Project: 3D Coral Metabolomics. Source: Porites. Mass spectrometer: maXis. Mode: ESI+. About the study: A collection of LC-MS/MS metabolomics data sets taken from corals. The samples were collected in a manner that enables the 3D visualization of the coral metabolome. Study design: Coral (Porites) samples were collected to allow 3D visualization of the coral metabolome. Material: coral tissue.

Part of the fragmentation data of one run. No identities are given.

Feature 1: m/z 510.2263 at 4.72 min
103.0412 | 57 / 104.0934 | 100 / 107.0369 | 60 / 175.1190 | 53 / 181.0027 | 53 / 184.2022 | 53 / 185.0558 | 54 / 232.1194 | 54 / 336.8861 | 59 / 510.2287 | 60

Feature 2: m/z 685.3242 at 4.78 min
85.0128 | 15 / 96.9071 | 12 / 137.0869 | 13 / 141.0042 | 14 / 188.0179 | 13 / 286.8569 | 16 / 433.1686 | 17 / 458.0931 | 13 / 683.3165 | 18 / 685.3228 | 100

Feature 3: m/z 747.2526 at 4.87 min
137.0449 | 16 / 297.3308 | 14 / 368.7217 | 21 / 369.3312 | 20 / 372.7383 | 26 / 425.6791 | 16 / 449.7365 | 21 / 451.2133 | 20 / 471.1313 | 20 / 747.2502 | 100

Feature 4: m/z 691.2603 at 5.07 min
101.0448 | 16 / 176.0555 | 19 / 189.9035 | 17 / 295.0867 | 16 / 365.0955 | 18 / 614.2119 | 16 / 660.3080 | 16 / 673.2416 | 20 / 675.2461 | 24 / 691.2655 | 100

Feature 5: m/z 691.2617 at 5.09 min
169.0479 | 16 / 193.0506 | 18 / 364.8146 | 16 / 420.1933 | 16 / 555.2067 | 20 / 659.2206 | 23 / 660.2389 | 19 / 661.2491 | 18 / 673.2510 | 20 / 691.2628 | 100

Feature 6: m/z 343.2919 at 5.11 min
104.0567 | 10 / 104.0983 | 13 / 105.0243 | 10 / 125.0230 | 10 / 149.0890 | 10 / 158.1059 | 10 / 183.1642 | 16 / 193.0478 | 11 / 240.2265 | 100 / 241.2293 | 37

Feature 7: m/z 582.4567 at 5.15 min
256.2572 | 31 / 300.2841 | 38 / 344.3112 | 32 / 345.3184 | 29 / 388.3316 | 10 / 432.3642 | 10 / 476.3954 | 21 / 520.4146 | 17 / 564.4551 | 16 / 582.4551 | 100

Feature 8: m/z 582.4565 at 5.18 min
300.2790 | 17 / 306.8361 | 10 / 344.3185 | 12 / 388.3381 | 41 / 389.3357 | 15 / 391.1418 | 11 / 432.3680 | 30 / 433.3661 | 17 / 564.4603 | 13 / 582.4555 | 100

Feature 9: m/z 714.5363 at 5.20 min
123.0680 | 9 / 188.9461 | 11 / 274.2626 | 9 / 388.3373 | 16 / 432.3611 | 21 / 476.3916 | 31 / 520.4207 | 10 / 521.4236 | 13 / 656.6002 | 10 / 714.5334 | 100

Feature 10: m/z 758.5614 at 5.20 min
193.8941 | 14 / 291.2170 | 13 / 309.2157 | 13 / 344.3079 | 11 / 362.7901 | 11 / 388.1401 | 11 / 432.3682 | 13 / 499.0364 | 10 / 544.6085 | 11 / 758.5623 | 100

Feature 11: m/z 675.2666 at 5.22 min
96.9091 | 17 / 343.0879 | 17 / 511.1928 | 17 / 580.9727 | 16 / 643.3624 | 16 / 644.2417 | 40 / 645.2408 | 21 / 671.5188 | 20 / 672.5244 | 22 / 675.2664 | 100

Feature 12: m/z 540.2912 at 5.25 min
94.0527 | 11 / 109.0912 | 7 / 121.0888 | 7 / 122.0840 | 7 / 245.2202 | 11 / 261.0289 | 7 / 262.2473 | 100 / 263.2486 | 22 / 280.2634 | 7 / 298.2713 | 7

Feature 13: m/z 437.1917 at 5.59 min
100.0899 | 15 / 159.0799 | 15 / 191.0066 | 15 / 196.1122 | 14 / 284.2891 | 32 / 303.1174 | 14 / 304.1503 | 17 / 379.1767 | 15 / 402.0642 | 15 / 437.1868 | 100

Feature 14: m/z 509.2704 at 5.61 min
93.0514 | 11 / 129.0315 | 11 / 166.0423 | 10 / 252.1383 | 11 / 318.8145 | 10 / 344.3075 | 13 / 347.2129 | 12 / 376.8227 | 11 / 391.2477 | 10 / 509.2700 | 100

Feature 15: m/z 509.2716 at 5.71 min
137.1140 | 2 / 181.0855 | 2 / 183.1244 | 2 / 234.1864 | 2 / 324.0359 | 2 / 342.9221 | 2 / 347.2104 | 8 / 375.9743 | 2 / 385.0403 | 2 / 509.2727 | 100

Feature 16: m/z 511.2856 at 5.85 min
127.0497 | 12 / 133.0805 | 12 / 133.1149 | 12 / 143.0846 | 14 / 166.0962 | 11 / 199.1304 | 11 / 274.0572 | 13 / 343.1418 | 10 / 496.7563 | 11 / 511.2898 | 100

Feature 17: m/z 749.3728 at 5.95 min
249.0354 | 11 / 276.0681 | 13 / 366.8181 | 14 / 372.7394 | 14 / 373.7841 | 12 / 383.2128 | 12 / 417.2318 | 11 / 432.6884 | 15 / 589.4454 | 14 / 749.3707 | 100

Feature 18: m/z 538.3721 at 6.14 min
104.0941 | 37 / 105.0971 | 26 / 119.0388 | 14 / 132.0930 | 24 / 193.0367 | 14 / 255.2413 | 17 / 283.2623 | 16 / 391.3697 | 16 / 397.1444 | 15 / 538.3739 | 100

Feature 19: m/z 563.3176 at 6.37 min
53.9346 | 15 / 104.0949 | 25 / 132.0893 | 15 / 200.1473 | 15 / 217.0819 | 14 / 310.7522 | 14 / 372.2142 | 15 / 385.2474 | 14 / 477.1967 | 14 / 563.3181 | 100

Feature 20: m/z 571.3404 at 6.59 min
97.0904 | 19 / 104.0938 | 35 / 113.9067 | 16 / 123.1053 | 30 / 184.0651 | 100 / 211.1417 | 18 / 221.2164 | 21 / 227.1905 | 23 / 445.2713 | 18 / 464.3442 | 18

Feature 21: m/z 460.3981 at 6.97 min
85.0128 | 6 / 144.0923 | 6 / 176.1043 | 6 / 178.0768 | 6 / 236.1376 | 5 / 368.7361 | 6 / 405.2285 | 7 / 416.4246 | 6 / 420.1895 | 6 / 460.3960 | 100

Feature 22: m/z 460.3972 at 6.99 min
57.0525 | 8 / 121.0494 | 7 / 144.0906 | 14 / 147.0667 | 8 / 219.0193 | 7 / 237.1070 | 7 / 424.2414 | 7 / 438.1896 | 7 / 458.2126 | 8 / 460.3971 | 100

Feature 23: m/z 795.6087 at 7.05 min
184.0662 | 100 / 184.1079 | 15 / 185.0685 | 15 / 217.9968 | 16 / 251.0350 | 14 / 300.2352 | 13 / 371.1720 | 15 / 552.6219 | 13 / 705.2179 | 13 / 776.2676 | 13

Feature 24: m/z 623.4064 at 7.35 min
86.0960 | 11 / 133.0874 | 11 / 295.1672 | 18 / 312.1583 | 19 / 321.9460 | 11 / 388.8218 | 12 / 485.2422 | 11 / 531.3239 | 17 / 605.3922 | 17 / 623.4082 | 100

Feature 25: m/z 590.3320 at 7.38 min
104.0926 | 41 / 109.0144 | 15 / 204.9998 | 15 / 232.0861 | 15 / 422.2826 | 15 / 473.2973 | 100 / 473.3714 | 17 / 474.3046 | 50 / 475.3030 | 19 / 532.3736 | 37

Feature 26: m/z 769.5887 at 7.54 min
90.0552 | 13 / 113.0490 | 11 / 184.0653 | 100 / 223.2020 | 10 / 256.8165 | 10 / 292.2217 | 11 / 438.2392 | 10 / 552.6026 | 10 / 653.3392 | 14 / 654.3398 | 14

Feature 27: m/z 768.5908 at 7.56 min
184.0654 | 100 / 184.0906 | 10 / 227.0107 | 10 / 372.7357 | 11 / 406.7491 | 10 / 448.6625 | 11 / 450.6662 | 12 / 473.3001 | 11 / 490.6568 | 13 / 768.5957 | 12

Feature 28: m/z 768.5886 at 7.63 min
131.0720 | 10 / 184.0636 | 100 / 185.0907 | 10 / 369.7861 | 11 / 370.7488 | 11 / 374.9802 | 10 / 415.2484 | 10 / 425.7382 | 12 / 436.6839 | 10 / 567.3775 | 10

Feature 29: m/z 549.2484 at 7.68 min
111.0333 | 13 / 269.0295 | 21 / 373.2097 | 25 / 374.2125 | 14 / 421.2385 | 15 / 433.2151 | 15 / 493.2589 | 17 / 521.2590 | 35 / 523.2701 | 19 / 549.2515 | 100

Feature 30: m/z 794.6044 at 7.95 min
86.0849 | 13 / 92.9230 | 11 / 163.0638 | 12 / 184.0655 | 100 / 185.0717 | 19 / 313.2733 | 12 / 389.3394 | 13 / 447.3543 | 11 / 731.5031 | 13 / 794.5997 | 22

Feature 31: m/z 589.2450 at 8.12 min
118.0734 | 11 / 133.0736 | 15 / 265.0623 | 10 / 431.1846 | 12 / 460.2306 | 13 / 507.2676 | 11 / 530.2294 | 22 / 533.2560 | 43 / 587.2278 | 12 / 589.2419 | 100

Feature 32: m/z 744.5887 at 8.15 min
184.0657 | 100 / 314.7746 | 11 / 367.7790 | 19 / 368.8113 | 11 / 369.7757 | 19 / 370.7413 | 18 / 372.7371 | 22 / 427.7379 | 10 / 430.6945 | 11 / 478.7492 | 11

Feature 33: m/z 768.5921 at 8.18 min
184.0653 | 100 / 258.8119 | 12 / 372.7390 | 13 / 432.6903 | 13 / 443.7124 | 11 / 446.6649 | 17 / 474.3220 | 10 / 490.6555 | 18 / 550.6094 | 13 / 768.5874 | 16

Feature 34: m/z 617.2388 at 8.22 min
301.2003 | 14 / 498.2041 | 45 / 499.2046 | 17 / 530.1895 | 18 / 541.2282 | 14 / 543.2018 | 71 / 544.2042 | 42 / 545.2133 | 24 / 558.2285 | 19 / 617.2422 | 100

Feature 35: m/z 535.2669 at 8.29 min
206.0366 | 5 / 350.2975 | 5 / 434.1971 | 7 / 434.2396 | 5 / 435.2533 | 9 / 447.2151 | 7 / 507.2743 | 16 / 508.2825 | 7 / 515.2399 | 7 / 535.2702 | 100

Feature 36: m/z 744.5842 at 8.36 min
184.0656 | 100 / 314.7792 | 14 / 316.7757 | 17 / 367.7835 | 13 / 369.7762 | 19 / 371.7751 | 12 / 374.7338 | 12 / 420.7739 | 12 / 425.7413 | 13 / 744.5889 | 13

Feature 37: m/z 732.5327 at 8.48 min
253.8585 | 20 / 307.8244 | 23 / 309.8166 | 22 / 354.9143 | 21 / 357.8680 | 50 / 359.8669 | 19 / 360.8198 | 19 / 361.8585 | 22 / 362.8199 | 51 / 732.5286 | 100

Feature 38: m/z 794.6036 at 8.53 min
97.0892 | 9 / 163.0103 | 11 / 184.0659 | 100 / 185.0713 | 9 / 210.0851 | 15 / 256.8094 | 10 / 299.1403 | 9 / 313.2675 | 9 / 467.2262 | 9 / 794.6094 | 19

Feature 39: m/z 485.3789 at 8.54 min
126.0699 | 9 / 163.1016 | 9 / 191.9690 | 8 / 281.1213 | 7 / 317.7714 | 7 / 341.1054 | 8 / 431.2092 | 8 / 461.9939 | 8 / 483.3689 | 11 / 485.3786 | 100

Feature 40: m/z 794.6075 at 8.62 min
184.0648 | 100 / 184.1132 | 8 / 186.0633 | 8 / 196.0621 | 8 / 196.8591 | 12 / 210.0817 | 7 / 268.7649 | 8 / 536.5526 | 7 / 766.5776 | 8 / 794.6036 | 7

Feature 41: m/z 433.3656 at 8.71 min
81.0526 | 15 / 109.0960 | 15 / 123.0701 | 16 / 159.1275 | 13 / 179.1347 | 100 / 180.1397 | 17 / 202.1546 | 14 / 211.1014 | 13 / 268.1133 | 12 / 433.3685 | 14

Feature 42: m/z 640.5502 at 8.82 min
85.0151 | 30 / 109.0890 | 18 / 111.1105 | 14 / 140.8909 | 25 / 145.0891 | 13 / 242.8378 | 14 / 256.8190 | 15 / 297.2051 | 32 / 356.2688 | 16 / 640.5514 | 100

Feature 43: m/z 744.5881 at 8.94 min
86.0831 | 7 / 168.0272 | 8 / 184.0656 | 100 / 185.0661 | 7 / 314.7771 | 12 / 367.7793 | 7 / 374.7298 | 14 / 376.7303 | 7 / 422.7737 | 10 / 425.7453 | 11

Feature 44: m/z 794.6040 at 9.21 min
99.1036 | 8 / 124.9852 | 8 / 151.8250 | 8 / 155.0584 | 10 / 184.0663 | 100 / 185.0656 | 14 / 342.7524 | 8 / 459.2381 | 8 / 585.1432 | 8 / 597.4792 | 8

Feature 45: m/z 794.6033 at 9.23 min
146.9700 | 9 / 176.9915 | 9 / 184.0651 | 100 / 185.0690 | 21 / 258.8138 | 9 / 415.1955 | 10 / 430.7016 | 8 / 485.3770 | 11 / 586.6056 | 8 / 730.0414 | 8

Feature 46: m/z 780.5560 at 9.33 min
82.9431 | 8 / 184.0648 | 100 / 185.0652 | 10 / 254.8244 | 7 / 256.8127 | 12 / 262.2410 | 8 / 337.9192 | 7 / 372.7332 | 8 / 423.2182 | 8 / 432.6927 | 8

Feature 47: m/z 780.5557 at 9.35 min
93.8896 | 13 / 184.0659 | 100 / 185.0656 | 14 / 196.8563 | 19 / 204.0729 | 10 / 280.1762 | 11 / 397.7472 | 11 / 420.7073 | 10 / 425.3356 | 10 / 780.5528 | 21

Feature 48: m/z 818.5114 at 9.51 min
146.9767 | 16 / 184.0672 | 23 / 353.2641 | 29 / 579.2817 | 27 / 591.4930 | 100 / 592.5009 | 50 / 633.5225 | 13 / 757.5086 | 19 / 759.5119 | 14 / 816.5897 | 19

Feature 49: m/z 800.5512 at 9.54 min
81.0581 | 18 / 133.0714 | 13 / 185.0738 | 20 / 186.0634 | 12 / 207.0610 | 100 / 304.2963 | 13 / 313.2667 | 19 / 424.2951 | 12 / 451.2526 | 13 / 745.5252 | 16

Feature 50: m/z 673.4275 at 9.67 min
179.0659 | 10 / 190.0130 | 9 / 208.0655 | 10 / 316.2674 | 9 / 379.1725 | 10 / 469.2909 | 11 / 493.1779 | 10 / 639.2335 | 12 / 671.2711 | 13 / 673.4262 | 100

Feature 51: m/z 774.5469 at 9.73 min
117.0796 | 18 / 254.8202 | 20 / 256.8140 | 29 / 314.7792 | 26 / 430.6848 | 19 / 453.7649 | 24 / 490.6539 | 26 / 548.5945 | 21 / 660.5026 | 19 / 774.5468 | 100

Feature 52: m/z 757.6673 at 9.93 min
184.0701 | 39 / 256.8179 | 37 / 316.7727 | 31 / 372.7328 | 31 / 432.6940 | 100 / 434.6869 | 44 / 488.6552 | 31 / 490.6529 | 89 / 546.6146 | 38 / 548.6088 | 28

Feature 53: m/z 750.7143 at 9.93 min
258.8144 | 30 / 372.7348 | 49 / 374.7323 | 45 / 376.7310 | 33 / 427.7333 | 22 / 430.6920 | 100 / 432.6899 | 37 / 485.6939 | 26 / 486.6571 | 29 / 488.6503 | 39

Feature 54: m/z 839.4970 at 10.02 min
313.2705 | 32 / 339.2912 | 16 / 374.7342 | 16 / 464.8264 | 14 / 465.7196 | 15 / 470.7928 | 15 / 517.7821 | 16 / 577.5187 | 32 / 583.2393 | 14 / 839.4932 | 100

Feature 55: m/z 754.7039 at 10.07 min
173.1488 | 18 / 256.8163 | 18 / 376.7245 | 17 / 378.7322 | 17 / 430.6911 | 62 / 432.6913 | 100 / 434.6898 | 45 / 485.6959 | 26 / 488.6581 | 31 / 490.6538 | 29

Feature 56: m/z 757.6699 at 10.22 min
184.0642 | 34 / 256.8118 | 32 / 428.6959 | 26 / 430.6990 | 43 / 432.6933 | 48 / 486.6573 | 29 / 488.6564 | 86 / 490.6507 | 100 / 492.6529 | 43 / 546.6097 | 30

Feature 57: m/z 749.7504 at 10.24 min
370.7402 | 36 / 372.7354 | 50 / 374.7339 | 73 / 376.7310 | 24 / 425.7404 | 38 / 427.7410 | 39 / 428.6976 | 51 / 429.7319 | 33 / 430.6948 | 100 / 432.6934 | 51

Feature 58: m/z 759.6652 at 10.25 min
184.0608 | 36 / 254.8179 | 62 / 430.6912 | 54 / 432.6901 | 51 / 486.6543 | 37 / 488.6526 | 83 / 490.6559 | 61 / 494.6564 | 48 / 546.6137 | 100 / 548.6171 | 42

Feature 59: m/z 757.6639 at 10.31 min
254.8184 | 42 / 370.7340 | 21 / 372.7342 | 19 / 430.6996 | 23 / 432.6906 | 51 / 434.6916 | 37 / 486.6637 | 32 / 490.6529 | 100 / 546.6179 | 29 / 548.6129 | 23

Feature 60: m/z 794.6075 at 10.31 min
184.0653 | 100 / 185.0682 | 19 / 278.9163 | 10 / 392.8460 | 10 / 432.7469 | 11 / 474.3650 | 10 / 514.4203 | 11 / 608.5657 | 12 / 611.9050 | 10 / 623.2795 | 13
